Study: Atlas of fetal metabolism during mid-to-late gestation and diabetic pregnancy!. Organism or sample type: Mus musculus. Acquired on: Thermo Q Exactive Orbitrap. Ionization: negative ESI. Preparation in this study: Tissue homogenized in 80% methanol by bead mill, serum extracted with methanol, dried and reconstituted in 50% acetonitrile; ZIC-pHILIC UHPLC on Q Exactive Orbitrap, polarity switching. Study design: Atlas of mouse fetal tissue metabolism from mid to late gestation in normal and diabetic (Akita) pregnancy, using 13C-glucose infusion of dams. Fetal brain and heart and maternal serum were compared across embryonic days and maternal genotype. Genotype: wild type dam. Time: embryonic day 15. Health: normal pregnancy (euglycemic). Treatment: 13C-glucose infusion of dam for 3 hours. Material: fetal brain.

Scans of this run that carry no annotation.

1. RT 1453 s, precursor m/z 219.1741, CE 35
<pre>
219.094 ... 94
219.117 ... 56
219.139 ... 126
219.174 ... 9999
219.220 ... 93
219.266 ... 105
</pre>

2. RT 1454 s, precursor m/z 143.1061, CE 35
<pre>
78.998 ... 1043
99.043 ... 3137
99.080 ... 929
100.074 ... 753
125.059 ... 737
143.106 ... 9999
</pre>

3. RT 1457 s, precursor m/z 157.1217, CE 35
<pre>
95.049 ... 320
113.059 ... 1517
157.122 ... 9999
</pre>

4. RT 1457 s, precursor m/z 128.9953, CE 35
<pre>
57.037 ... 201
58.992 ... 7782
68.994 ... 7480
85.028 ... 1006
128.995 ... 9999
</pre>

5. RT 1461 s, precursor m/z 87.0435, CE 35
<pre>
70.118 ... 423
75.787 ... 373
87.044 ... 9999
</pre>

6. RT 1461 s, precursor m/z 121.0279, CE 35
<pre>
69.914 ... 795
79.956 ... 984
89.882 ... 975
93.033 ... 1642
94.992 ... 5385
121.028 ... 9999
</pre>

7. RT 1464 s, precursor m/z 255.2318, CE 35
<pre>
255.122 ... 117
255.232 ... 9999
255.261 ... 119
255.287 ... 130
</pre>

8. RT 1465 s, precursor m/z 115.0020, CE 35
<pre>
59.012 ... 468
68.994 ... 905
71.012 ... 9999
71.049 ... 1227
115.002 ... 1066
</pre>

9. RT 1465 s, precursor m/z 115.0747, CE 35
<pre>
59.012 ... 373
68.994 ... 1421
71.012 ... 9999
71.049 ... 1220
72.016 ... 429
115.075 ... 4304
</pre>

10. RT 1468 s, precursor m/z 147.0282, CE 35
<pre>
59.012 ... 9382
79.089 ... 6034
87.007 ... 7749
147.028 ... 9999
</pre>

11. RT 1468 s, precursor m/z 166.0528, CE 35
<pre>
68.994 ... 614
79.956 ... 3486
79.977 ... 55
80.964 ... 306
122.966 ... 110
166.053 ... 9999
</pre>

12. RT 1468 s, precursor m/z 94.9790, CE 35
<pre>
76.948 ... 120
76.968 ... 9999
77.968 ... 102
94.979 ... 5248
</pre>

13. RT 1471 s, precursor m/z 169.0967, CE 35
<pre>
55.033 ... 264
61.972 ... 283
71.012 ... 1307
82.028 ... 372
125.096 ... 372
169.097 ... 9999
</pre>

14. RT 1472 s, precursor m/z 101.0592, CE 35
<pre>
56.994 ... 6904
60.992 ... 4370
73.028 ... 199
99.041 ... 547
101.059 ... 9999
</pre>

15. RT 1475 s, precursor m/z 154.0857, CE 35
<pre>
52.304 ... 399
53.791 ... 376
69.064 ... 509
70.842 ... 456
74.468 ... 453
75.587 ... 436
76.451 ... 448
91.244 ... 704
154.086 ... 9999
</pre>

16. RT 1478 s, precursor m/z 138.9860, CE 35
<pre>
73.028 ... 2531
78.958 ... 6650
80.915 ... 1078
93.999 ... 1344
113.933 ... 9999
120.939 ... 1105
</pre>

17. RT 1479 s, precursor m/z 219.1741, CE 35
<pre>
219.080 ... 86
219.116 ... 78
219.140 ... 107
219.149 ... 54
219.174 ... 9999
219.218 ... 88
219.259 ... 126
</pre>

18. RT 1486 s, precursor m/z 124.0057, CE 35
<pre>
50.834 ... 1623
55.644 ... 1598
79.956 ... 2539
91.715 ... 1573
113.251 ... 1816
124.006 ... 9999
</pre>

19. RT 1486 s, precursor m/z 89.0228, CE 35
<pre>
52.996 ... 269
56.947 ... 276
59.012 ... 467
72.992 ... 396
73.010 ... 475
89.023 ... 9999
</pre>

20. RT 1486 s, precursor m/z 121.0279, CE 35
<pre>
93.033 ... 1054
94.991 ... 4094
105.031 ... 814
121.028 ... 9999
</pre>

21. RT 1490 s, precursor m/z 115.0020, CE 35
<pre>
59.012 ... 388
68.994 ... 1121
71.012 ... 9999
71.049 ... 788
92.951 ... 379
115.003 ... 1126
</pre>

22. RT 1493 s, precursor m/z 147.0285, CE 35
<pre>
53.479 ... 5383
69.634 ... 6739
91.241 ... 9804
95.635 ... 5680
130.731 ... 5427
147.028 ... 9999
</pre>

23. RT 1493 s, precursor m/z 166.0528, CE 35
<pre>
68.994 ... 629
79.956 ... 3567
80.964 ... 348
122.966 ... 59
166.053 ... 9999
</pre>

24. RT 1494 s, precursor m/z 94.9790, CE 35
<pre>
76.968 ... 9999
77.968 ... 109
94.979 ... 5995
</pre>

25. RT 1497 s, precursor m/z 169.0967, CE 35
<pre>
68.013 ... 346
71.012 ... 657
82.028 ... 262
125.095 ... 433
140.070 ... 347
169.097 ... 9999
</pre>

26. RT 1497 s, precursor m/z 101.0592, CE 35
<pre>
56.994 ... 8168
60.992 ... 5034
61.987 ... 194
73.028 ... 262
99.041 ... 422
101.059 ... 9999
</pre>

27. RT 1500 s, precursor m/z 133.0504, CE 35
<pre>
50.932 ... 795
133.050 ... 9999
</pre>

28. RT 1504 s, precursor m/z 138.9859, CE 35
<pre>
73.028 ... 2702
78.957 ... 7612
113.926 ... 1661
113.933 ... 9999
</pre>

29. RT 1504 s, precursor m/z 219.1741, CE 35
<pre>
219.092 ... 124
219.174 ... 9999
219.211 ... 115
219.271 ... 70
</pre>

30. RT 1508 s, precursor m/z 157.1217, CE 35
<pre>
99.979 ... 278
113.059 ... 1219
157.122 ... 9999
</pre>

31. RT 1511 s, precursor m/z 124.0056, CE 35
<pre>
76.918 ... 2517
78.096 ... 2507
79.955 ... 3618
110.110 ... 2062
124.006 ... 9999
</pre>

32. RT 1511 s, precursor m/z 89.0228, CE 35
<pre>
59.012 ... 294
75.087 ... 345
89.023 ... 9999
</pre>

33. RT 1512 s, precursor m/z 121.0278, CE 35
<pre>
67.084 ... 855
70.034 ... 909
79.956 ... 1103
93.033 ... 2717
94.047 ... 892
94.991 ... 3059
121.028 ... 9999
</pre>

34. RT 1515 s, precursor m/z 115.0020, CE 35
<pre>
59.012 ... 656
68.994 ... 1084
71.012 ... 9999
71.049 ... 1039
115.002 ... 1022
</pre>

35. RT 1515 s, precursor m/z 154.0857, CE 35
<pre>
57.258 ... 550
58.537 ... 679
63.405 ... 620
92.109 ... 661
100.639 ... 569
110.888 ... 868
154.086 ... 9999
</pre>

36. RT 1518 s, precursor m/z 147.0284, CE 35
<pre>
50.959 ... 4993
69.048 ... 5851
69.072 ... 5637
75.007 ... 5729
94.007 ... 6427
147.028 ... 9999
</pre>

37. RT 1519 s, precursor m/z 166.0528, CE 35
<pre>
68.994 ... 636
79.956 ... 3388
80.964 ... 253
122.966 ... 62
140.976 ... 55
166.053 ... 9999
</pre>

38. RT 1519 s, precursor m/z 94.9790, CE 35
<pre>
76.968 ... 9999
94.979 ... 6513
</pre>

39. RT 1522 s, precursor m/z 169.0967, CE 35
<pre>
58.084 ... 150
66.033 ... 200
71.012 ... 852
81.951 ... 176
117.844 ... 189
125.096 ... 455
138.136 ... 173
169.097 ... 9999
</pre>

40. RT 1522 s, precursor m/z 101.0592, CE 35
<pre>
56.994 ... 7172
60.992 ... 4702
70.980 ... 154
72.082 ... 136
73.028 ... 196
99.041 ... 400
101.059 ... 9999
</pre>

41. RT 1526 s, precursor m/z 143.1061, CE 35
<pre>
99.044 ... 3091
99.080 ... 887
143.106 ... 9999
</pre>

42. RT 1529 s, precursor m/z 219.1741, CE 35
<pre>
219.075 ... 54
219.115 ... 99
219.174 ... 9999
219.259 ... 130
</pre>

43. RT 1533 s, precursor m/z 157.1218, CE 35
<pre>
87.003 ... 209
90.969 ... 245
113.059 ... 1158
157.122 ... 9999
</pre>

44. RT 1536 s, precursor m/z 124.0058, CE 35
<pre>
79.956 ... 5395
113.137 ... 3242
124.006 ... 9999
</pre>

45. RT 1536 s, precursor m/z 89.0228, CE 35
<pre>
71.013 ... 447
73.010 ... 545
89.023 ... 9999
</pre>

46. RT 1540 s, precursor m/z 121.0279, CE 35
<pre>
50.314 ... 747
54.474 ... 776
58.493 ... 690
60.508 ... 776
62.724 ... 693
71.137 ... 741
93.033 ... 2391
94.992 ... 2578
121.028 ... 9999
</pre>

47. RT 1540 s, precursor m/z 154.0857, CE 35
<pre>
50.087 ... 462
54.397 ... 442
55.183 ... 496
56.721 ... 466
77.164 ... 515
79.345 ... 481
91.242 ... 744
120.384 ... 644
127.025 ... 1715
154.086 ... 9999
</pre>

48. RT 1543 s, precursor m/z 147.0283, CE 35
<pre>
54.962 ... 6733
57.896 ... 5712
69.012 ... 5361
147.028 ... 9999
</pre>

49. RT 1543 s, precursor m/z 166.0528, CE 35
<pre>
68.994 ... 611
79.956 ... 3391
80.964 ... 292
122.966 ... 53
166.053 ... 9999
</pre>

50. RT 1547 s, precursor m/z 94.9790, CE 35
<pre>
76.968 ... 9999
94.979 ... 7045
</pre>

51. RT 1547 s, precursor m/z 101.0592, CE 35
<pre>
56.994 ... 9120
57.033 ... 202
58.028 ... 184
60.992 ... 5185
73.028 ... 207
92.941 ... 142
99.041 ... 341
101.059 ... 9999
</pre>

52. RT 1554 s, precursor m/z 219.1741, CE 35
<pre>
219.091 ... 132
219.116 ... 79
219.139 ... 150
219.174 ... 9999
219.220 ... 108
219.247 ... 53
219.269 ... 78
</pre>

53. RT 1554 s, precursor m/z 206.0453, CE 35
<pre>
50.001 ... 161
56.994 ... 137
79.956 ... 538
108.101 ... 164
165.997 ... 217
166.024 ... 185
166.053 ... 9999
166.074 ... 241
</pre>

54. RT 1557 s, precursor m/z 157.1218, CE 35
<pre>
56.057 ... 188
61.060 ... 203
90.970 ... 430
95.945 ... 225
113.059 ... 1260
157.122 ... 9999
</pre>

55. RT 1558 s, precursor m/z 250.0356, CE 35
<pre>
67.946 ... 144
79.956 ... 376
103.921 ... 204
137.022 ... 162
166.053 ... 9999
</pre>

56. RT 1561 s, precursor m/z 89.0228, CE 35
<pre>
59.012 ... 394
73.010 ... 763
89.023 ... 9999
</pre>

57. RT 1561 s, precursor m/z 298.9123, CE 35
<pre>
83.983 ... 418
89.956 ... 367
166.053 ... 468
214.912 ... 2203
232.923 ... 1399
280.873 ... 762
280.902 ... 9999
298.914 ... 1028
</pre>

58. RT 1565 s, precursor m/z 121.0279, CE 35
<pre>
52.065 ... 837
94.991 ... 2320
107.058 ... 1295
121.028 ... 9999
</pre>

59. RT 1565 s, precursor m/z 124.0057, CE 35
<pre>
56.034 ... 2889
56.994 ... 2667
124.006 ... 9999
</pre>

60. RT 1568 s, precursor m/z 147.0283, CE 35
<pre>
59.648 ... 5965
66.167 ... 4988
74.802 ... 5459
80.858 ... 6361
83.478 ... 5497
91.242 ... 8131
109.354 ... 6183
147.027 ... 9999
</pre>

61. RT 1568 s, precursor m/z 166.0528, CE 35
<pre>
68.994 ... 598
79.956 ... 3388
80.964 ... 242
122.966 ... 133
166.053 ... 9999
</pre>

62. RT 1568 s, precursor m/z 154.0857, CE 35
<pre>
59.012 ... 569
85.002 ... 640
127.024 ... 984
127.075 ... 673
133.965 ... 648
154.086 ... 9999
</pre>

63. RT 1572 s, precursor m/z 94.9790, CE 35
<pre>
76.968 ... 9999
94.979 ... 7245
</pre>

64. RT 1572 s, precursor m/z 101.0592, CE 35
<pre>
56.994 ... 9809
57.033 ... 234
60.992 ... 6054
66.959 ... 171
73.028 ... 234
99.041 ... 596
101.059 ... 9999
</pre>

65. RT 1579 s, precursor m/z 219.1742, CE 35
<pre>
219.096 ... 53
219.116 ... 84
219.140 ... 113
219.174 ... 9999
219.218 ... 98
219.262 ... 126
</pre>

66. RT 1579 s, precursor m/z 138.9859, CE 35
<pre>
57.001 ... 1854
70.967 ... 2054
73.028 ... 4521
74.992 ... 2654
78.957 ... 9999
93.077 ... 2042
113.933 ... 4043
</pre>

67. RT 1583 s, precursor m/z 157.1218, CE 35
<pre>
71.041 ... 270
90.970 ... 644
113.059 ... 1061
128.169 ... 309
157.122 ... 9999
</pre>

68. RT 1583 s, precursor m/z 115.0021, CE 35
<pre>
68.994 ... 1262
71.012 ... 9999
71.049 ... 1052
83.924 ... 357
115.002 ... 1088
</pre>

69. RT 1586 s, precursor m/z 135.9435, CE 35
<pre>
84.045 ... 164
109.940 ... 9999
130.877 ... 203
135.943 ... 7509
</pre>

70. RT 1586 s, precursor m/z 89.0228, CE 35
<pre>
73.010 ... 606
86.901 ... 512
89.023 ... 9999
</pre>

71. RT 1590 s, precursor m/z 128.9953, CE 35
<pre>
58.992 ... 6889
68.994 ... 7011
85.028 ... 713
128.995 ... 9999
</pre>

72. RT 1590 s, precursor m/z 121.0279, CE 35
<pre>
57.954 ... 728
79.956 ... 973
84.995 ... 778
93.033 ... 2033
94.991 ... 1806
121.028 ... 9999
</pre>

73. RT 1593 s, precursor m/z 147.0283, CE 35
<pre>
61.885 ... 5297
88.949 ... 6672
96.943 ... 6046
147.027 ... 9999
</pre>

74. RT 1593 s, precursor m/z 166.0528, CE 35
<pre>
68.994 ... 559
79.956 ... 3493
80.964 ... 333
122.966 ... 125
140.977 ... 58
166.053 ... 9999
</pre>

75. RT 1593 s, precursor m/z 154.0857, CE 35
<pre>
57.362 ... 623
59.326 ... 604
59.474 ... 567
67.579 ... 587
85.003 ... 968
86.842 ... 593
110.785 ... 671
114.429 ... 605
127.025 ... 2042
154.086 ... 9999
</pre>

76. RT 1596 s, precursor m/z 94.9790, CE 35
<pre>
76.968 ... 9999
94.979 ... 8573
</pre>

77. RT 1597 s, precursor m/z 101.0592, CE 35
<pre>
56.994 ... 9315
60.992 ... 5829
73.028 ... 294
99.041 ... 547
101.059 ... 9999
</pre>

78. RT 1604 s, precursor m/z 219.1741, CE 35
<pre>
219.092 ... 107
219.114 ... 88
219.131 ... 78
219.174 ... 9999
219.246 ... 58
219.268 ... 76
</pre>

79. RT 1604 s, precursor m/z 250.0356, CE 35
<pre>
79.956 ... 266
165.995 ... 160
166.032 ... 224
166.053 ... 9999
</pre>

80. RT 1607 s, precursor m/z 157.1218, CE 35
<pre>
74.992 ... 243
90.970 ... 743
95.049 ... 309
113.059 ... 1214
141.142 ... 313
157.122 ... 9999
</pre>

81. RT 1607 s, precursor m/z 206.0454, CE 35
<pre>
53.944 ... 110
56.994 ... 153
74.979 ... 134
79.956 ... 497
82.986 ... 108
157.849 ... 152
166.031 ... 209
166.053 ... 9999
</pre>

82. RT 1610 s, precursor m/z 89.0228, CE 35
<pre>
53.038 ... 327
59.012 ... 464
89.023 ... 9999
</pre>

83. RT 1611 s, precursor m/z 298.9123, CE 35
<pre>
166.053 ... 788
214.913 ... 1813
232.924 ... 829
256.141 ... 587
259.107 ... 547
280.902 ... 9999
298.913 ... 1485
</pre>

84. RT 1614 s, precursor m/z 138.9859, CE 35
<pre>
50.481 ... 3296
65.249 ... 2973
73.028 ... 7670
78.958 ... 9999
85.385 ... 3774
94.300 ... 3222
97.348 ... 3393
113.933 ... 4465
134.316 ... 3508
</pre>

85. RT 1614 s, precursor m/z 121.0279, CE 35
<pre>
52.998 ... 687
74.969 ... 583
79.956 ... 1240
93.033 ... 1741
94.991 ... 1365
121.028 ... 9999
</pre>

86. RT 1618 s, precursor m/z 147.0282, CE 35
<pre>
55.885 ... 4824
67.193 ... 4028
71.941 ... 4467
91.242 ... 6210
147.027 ... 9999
</pre>

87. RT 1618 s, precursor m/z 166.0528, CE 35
<pre>
68.994 ... 503
79.956 ... 3291
80.964 ... 327
122.966 ... 110
140.977 ... 56
166.053 ... 9999
</pre>

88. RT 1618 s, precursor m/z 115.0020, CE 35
<pre>
68.994 ... 1117
71.012 ... 9999
71.049 ... 591
105.099 ... 463
115.002 ... 900
</pre>

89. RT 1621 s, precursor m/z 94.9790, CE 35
<pre>
76.968 ... 9999
94.979 ... 8227
</pre>

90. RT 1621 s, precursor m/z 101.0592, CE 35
<pre>
55.066 ... 149
56.994 ... 9999
60.992 ... 5454
61.987 ... 229
73.028 ... 410
99.041 ... 760
101.059 ... 9525
</pre>

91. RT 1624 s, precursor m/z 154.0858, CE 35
<pre>
50.094 ... 590
57.100 ... 558
74.303 ... 666
85.003 ... 990
127.024 ... 1769
154.086 ... 9999
</pre>

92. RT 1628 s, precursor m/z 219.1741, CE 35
<pre>
219.090 ... 126
219.117 ... 53
219.174 ... 9999
219.210 ... 106
219.216 ... 51
219.247 ... 55
219.270 ... 57
</pre>

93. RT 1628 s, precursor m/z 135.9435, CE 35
<pre>
94.979 ... 320
109.940 ... 9999
135.943 ... 7675
</pre>

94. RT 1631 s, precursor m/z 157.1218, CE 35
<pre>
80.060 ... 272
90.970 ... 1140
113.059 ... 1277
113.095 ... 305
134.971 ... 288
157.122 ... 9999
</pre>

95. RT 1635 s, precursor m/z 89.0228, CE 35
<pre>
53.008 ... 357
59.012 ... 399
71.012 ... 611
73.010 ... 488
89.023 ... 9999
</pre>

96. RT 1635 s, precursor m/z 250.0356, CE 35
<pre>
79.956 ... 309
166.053 ... 9999
</pre>

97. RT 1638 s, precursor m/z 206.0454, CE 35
<pre>
59.451 ... 130
62.877 ... 109
76.850 ... 118
79.956 ... 816
93.839 ... 124
166.053 ... 9999
181.244 ... 135
</pre>

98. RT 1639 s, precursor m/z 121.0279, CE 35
<pre>
53.973 ... 890
66.011 ... 953
93.033 ... 1603
94.991 ... 2109
121.028 ... 9999
</pre>

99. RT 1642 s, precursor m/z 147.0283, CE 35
<pre>
56.085 ... 4373
61.987 ... 4948
147.027 ... 9999
</pre>

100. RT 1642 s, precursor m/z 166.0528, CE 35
<pre>
68.994 ... 551
79.956 ... 3401
80.964 ... 274
122.966 ... 140
140.976 ... 54
166.053 ... 9999
</pre>
